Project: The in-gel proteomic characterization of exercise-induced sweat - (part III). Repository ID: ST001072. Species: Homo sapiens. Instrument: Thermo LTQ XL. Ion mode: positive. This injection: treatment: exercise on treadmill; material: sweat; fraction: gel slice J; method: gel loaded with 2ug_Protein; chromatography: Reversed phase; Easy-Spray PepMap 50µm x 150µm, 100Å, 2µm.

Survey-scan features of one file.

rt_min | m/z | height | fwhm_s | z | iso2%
34.48 | 796.375 | 2.0e5 | 23 | - | -
34.48 | 497.478 | 2.0e5 | 21 | - | -
34.57 | 718.081 | 2.8e5 | 18 | - | -
34.57 | 696.844 | 1.8e5 | 36 | 2 | -
34.57 | 1158.796 | 1.5e5 | 23 | - | -
34.57 | 716.372 | 1.3e5 | 53 | - | -
34.57 | 1738.191 | 1.1e5 | 23 | - | -
34.57 | 1235.806 | 1.1e5 | 29 | - | -
34.57 | 512.196 | 8.9e4 | 45 | - | -
34.57 | 698.848 | 6.1e4 | 34 | - | -
34.68 | 767.395 | 4.3e5 | 23 | - | -
34.68 | 701.998 | 4.1e5 | 17 | 3 | -
34.68 | 1012.473 | 3.3e5 | 24 | - | -
34.68 | 805.432 | 3.1e5 | 32 | 2 | -
34.68 | 1020.959 | 1.7e5 | 24 | - | -
34.68 | 787.884 | 1.7e5 | 24 | - | -
34.68 | 1210.684 | 6.4e4 | 24 | - | -
34.78 | 712.889 | 2.7e5 | 24 | - | -
34.78 | 1015.980 | 2.4e5 | 24 | - | -
34.78 | 366.138 | 2.3e5 | 34 | - | -
34.78 | 953.586 | 2.1e5 | 24 | - | -
34.78 | 1024.623 | 2.0e5 | 24 | 1 | -
34.78 | 984.995 | 1.8e5 | 24 | - | -
34.78 | 531.297 | 1.8e5 | 31 | - | -
34.78 | 727.377 | 1.4e5 | 29 | - | -
34.78 | 727.178 | 9.9e4 | 25 | - | -
34.78 | 474.926 | 9.4e4 | 25 | - | -
34.78 | 724.407 | 9.0e4 | 25 | - | -
34.78 | 1236.474 | 7.0e4 | 36 | - | -
34.78 | 657.232 | 5.4e4 | 36 | - | -
34.97 | 679.497 | 2.7e5 | 34 | 3 | -
34.97 | 815.795 | 2.5e5 | 29 | - | -
34.97 | 815.996 | 1.9e5 | 29 | - | -
34.97 | 679.998 | 1.9e5 | 29 | - | -
35.09 | 815.595 | 4.1e5 | 30 | - | -
35.09 | 815.396 | 4.0e5 | 51 | - | -
35.09 | 815.195 | 3.5e5 | 29 | 1 | -
35.09 | 679.663 | 3.1e5 | 25 | - | -
35.09 | 718.332 | 2.2e5 | 29 | - | -
35.09 | 679.329 | 1.5e5 | 25 | - | -
35.09 | 733.727 | 7.9e4 | 25 | - | -
35.27 | 448.264 | 3.2e5 | 19 | - | -
35.27 | 738.372 | 3.2e5 | 34 | - | -
35.34 | 647.338 | 2.8e5 | 41 | - | -
35.46 | 602.222 | 4.1e5 | 19 | - | -
35.46 | 412.254 | 4.1e5 | 31 | - | -
35.46 | 1024.439 | 3.3e5 | 19 | - | -
35.46 | 430.265 | 3.2e5 | 19 | - | -
35.46 | 373.134 | 3.1e5 | 27 | - | -
35.46 | 796.378 | 2.7e5 | 34 | - | -
35.46 | 464.248 | 2.3e5 | 19 | - | -
35.46 | 1109.651 | 2.0e5 | 40 | - | -
35.53 | 782.474 | 3.8e5 | 31 | - | -
35.53 | 485.269 | 3.2e5 | 56 | - | -
35.53 | 397.244 | 3.1e5 | 27 | - | -
35.53 | 495.290 | 2.7e5 | 31 | - | -
35.53 | 644.892 | 1.9e5 | 35 | - | -
35.60 | 587.285 | 4.1e5 | 11 | - | -
35.60 | 1070.528 | 3.8e5 | 66 | - | -
35.60 | 998.486 | 3.8e5 | 73 | - | -
35.60 | 490.741 | 3.7e5 | 28 | - | -
35.60 | 743.300 | 2.7e5 | 23 | - | -
35.66 | 791.901 | 4.3e5 | 19 | 2 | -
35.66 | 1182.718 | 3.4e5 | 45 | - | -
35.66 | 676.860 | 3.2e5 | 39 | 2 | -
35.66 | 969.515 | 2.5e5 | 67 | - | -
35.72 | 642.334 | 2.8e5 | 24 | - | -
35.72 | 666.349 | 1.8e5 | 47 | - | -
35.72 | 485.307 | 1.2e5 | 35 | - | -
35.78 | 1012.599 | 3.7e5 | 29 | - | -
35.78 | 449.223 | 3.3e5 | 81 | - | -
35.78 | 1305.741 | 2.0e5 | 19 | - | -
35.78 | 837.877 | 1.9e5 | 24 | - | -
35.78 | 615.405 | 1.5e5 | 67 | - | -
35.78 | 400.218 | 1.3e5 | 26 | - | -
35.85 | 901.532 | 2.5e5 | 98 | - | -
35.85 | 931.959 | 2.0e5 | 25 | - | -
35.85 | 654.864 | 2.0e5 | 50 | - | -
35.92 | 917.108 | 4.3e5 | 30 | 3 | -
35.92 | 953.827 | 3.6e5 | 18 | 3 | -
35.92 | 373.280 | 2.0e5 | 40 | - | -
35.92 | 715.623 | 1.4e5 | 39 | - | -
35.92 | 569.327 | 1.3e5 | 56 | - | -
35.92 | 1029.509 | 1.2e5 | 55 | - | -
36.07 | 915.547 | 2.9e5 | 15 | - | -
36.07 | 657.232 | 2.5e5 | 27 | - | -
36.07 | 690.844 | 1.3e5 | 31 | - | -
36.07 | 1247.661 | 9.0e4 | 46 | - | -
36.16 | 883.925 | 4.3e5 | 16 | - | -
36.16 | 1261.153 | 3.9e5 | 27 | - | -
36.16 | 1261.489 | 2.9e5 | 21 | - | -
36.16 | 802.464 | 2.0e5 | 43 | - | -
36.16 | 527.811 | 1.9e5 | 33 | - | -
36.16 | 776.003 | 1.7e5 | 47 | - | -
36.16 | 1890.726 | 1.6e5 | 32 | - | -
36.16 | 980.476 | 1.6e5 | 66 | - | -
36.16 | 476.260 | 1.2e5 | 61 | - | -
36.16 | 686.367 | 9.1e4 | 32 | - | -
36.24 | 1018.742 | 1.8e5 | 38 | - | -
36.24 | 999.491 | 1.6e5 | 67 | - | -
36.24 | 789.454 | 1.2e5 | 37 | - | -
36.24 | 726.393 | 9.1e4 | 98 | - | -
36.34 | 712.869 | 3.6e5 | 32 | - | -
36.34 | 601.953 | 3.1e5 | 22 | 3 | -
36.34 | 902.427 | 3.0e5 | 22 | 2 | -
36.34 | 713.120 | 2.4e5 | 32 | - | -
36.34 | 693.118 | 1.6e5 | 51 | - | -
36.34 | 880.519 | 1.6e5 | 67 | - | -
36.34 | 669.973 | 1.5e5 | 33 | - | -
36.34 | 1049.605 | 1.2e5 | 43 | - | -
36.34 | 902.537 | 7.8e4 | 64 | - | -
36.44 | 646.012 | 1.5e5 | 47 | - | -
36.53 | 669.842 | 1.5e5 | 21 | - | -
36.53 | 831.907 | 1.5e5 | 36 | - | -
36.53 | 1002.987 | 9.2e4 | 32 | - | -
36.62 | 991.011 | 2.4e5 | 15 | - | -
36.62 | 691.348 | 1.1e5 | 59 | - | -
36.62 | 664.869 | 9.6e4 | 26 | - | -
36.62 | 588.318 | 7.6e4 | 42 | - | -
36.62 | 771.382 | 7.4e4 | 37 | - | -
36.69 | 1400.630 | 1.5e5 | 15 | 1 | -
36.78 | 645.678 | 1.3e5 | 48 | - | -
36.78 | 691.712 | 8.1e4 | 59 | - | -
36.86 | 743.717 | 2.1e5 | 16 | - | -
36.86 | 947.140 | 1.8e5 | 64 | 3 | -
36.96 | 951.151 | 3.8e5 | 38 | 3 | -
36.96 | 414.242 | 2.9e5 | 27 | - | -
36.96 | 443.249 | 1.4e5 | 33 | - | -
36.96 | 936.484 | 1.1e5 | 53 | - | -
37.04 | 834.386 | 3.9e5 | 22 | 2 | -
37.04 | 395.228 | 3.4e5 | 22 | - | -
37.04 | 842.371 | 2.9e5 | 33 | - | -
37.04 | 519.793 | 2.4e5 | 33 | - | -
37.04 | 569.400 | 1.6e5 | 27 | - | -
37.14 | 772.403 | 4.0e5 | 22 | - | -
37.14 | 772.202 | 3.5e5 | 17 | - | -
37.14 | 640.437 | 2.2e5 | 33 | - | -
37.22 | 711.885 | 3.0e5 | 47 | - | -
37.22 | 811.795 | 2.9e5 | 28 | - | -
37.32 | 910.243 | 2.9e5 | 32 | - | -
37.32 | 676.663 | 2.6e5 | 29 | - | -
37.41 | 1426.562 | 3.1e5 | 30 | - | -
37.51 | 1035.063 | 3.9e5 | 43 | - | -
37.51 | 669.306 | 3.7e5 | 28 | - | -
37.51 | 1466.780 | 3.5e5 | 65 | 1 | -
37.51 | 928.824 | 3.3e5 | 32 | - | -
37.51 | 995.489 | 2.4e5 | 37 | - | -
37.56 | 862.467 | 4.3e5 | 28 | - | -
37.56 | 654.809 | 3.9e5 | 125 | - | -
37.56 | 799.517 | 2.8e5 | 27 | - | -
37.56 | 414.192 | 2.7e5 | 27 | - | -
37.56 | 439.253 | 2.6e5 | 38 | - | -
37.56 | 1282.156 | 2.6e5 | 23 | - | -
37.56 | 598.399 | 2.5e5 | 19 | - | -
37.56 | 1328.856 | 1.8e5 | 23 | - | -
37.56 | 628.816 | 1.6e5 | 23 | - | -
37.62 | 1265.685 | 3.6e5 | 38 | 2 | -
37.62 | 656.317 | 2.7e5 | 23 | - | -
37.62 | 628.296 | 2.5e5 | 19 | - | -
37.62 | 1270.731 | 2.3e5 | 54 | - | -
37.62 | 745.167 | 2.1e5 | 19 | - | -
37.62 | 490.312 | 1.9e5 | 27 | - | -
37.62 | 602.316 | 1.7e5 | 27 | - | -
37.62 | 745.367 | 1.6e5 | 19 | - | -
37.69 | 1202.071 | 4.1e5 | 51 | - | -
37.69 | 961.576 | 3.7e5 | 27 | - | -
37.69 | 931.207 | 3.7e5 | 23 | 2 | -
37.69 | 1255.504 | 3.5e5 | 43 | - | -
37.69 | 716.002 | 3.4e5 | 38 | 3 | -
37.69 | 649.831 | 2.9e5 | 54 | 2 | -
37.69 | 750.388 | 2.3e5 | 15 | - | -
37.69 | 627.912 | 1.9e5 | 37 | - | -
37.69 | 1036.567 | 1.8e5 | 30 | - | -
37.69 | 769.515 | 1.4e5 | 19 | - | -
37.75 | 1275.169 | 4.2e5 | 43 | - | -
37.75 | 699.446 | 3.5e5 | 43 | - | -
37.75 | 1911.748 | 3.3e5 | 21 | 2 | -
37.75 | 571.351 | 3.0e5 | 38 | - | -
37.75 | 422.763 | 2.2e5 | 27 | - | -
37.75 | 1898.727 | 2.0e5 | 27 | - | -
37.75 | 779.499 | 1.3e5 | 24 | - | -
37.82 | 1288.169 | 3.2e5 | 19 | - | -
37.82 | 379.204 | 1.3e5 | 32 | - | -
37.89 | 936.146 | 3.0e5 | 73 | - | -
37.89 | 1019.482 | 2.7e5 | 32 | - | -
37.96 | 1761.760 | 3.7e5 | 30 | 1 | -
37.96 | 943.292 | 3.5e5 | 24 | - | -
37.96 | 785.909 | 3.0e5 | 34 | - | -
37.96 | 969.016 | 1.7e5 | 83 | - | -
37.96 | 942.813 | 1.4e5 | 110 | - | -
37.96 | 882.974 | 1.1e5 | 110 | - | -
38.04 | 1481.595 | 3.9e5 | 20 | 2 | -
38.04 | 839.443 | 3.9e5 | 27 | 2 | -
38.04 | 1408.565 | 3.6e5 | 26 | 2 | -
38.04 | 698.259 | 3.5e5 | 30 | - | -
38.04 | 839.692 | 3.5e5 | 33 | - | -
38.04 | 1554.114 | 3.3e5 | 35 | 2 | -
38.04 | 1220.486 | 2.8e5 | 34 | 3 | -
38.04 | 528.190 | 2.7e5 | 31 | - | -
38.04 | 1185.472 | 2.7e5 | 33 | 3 | -
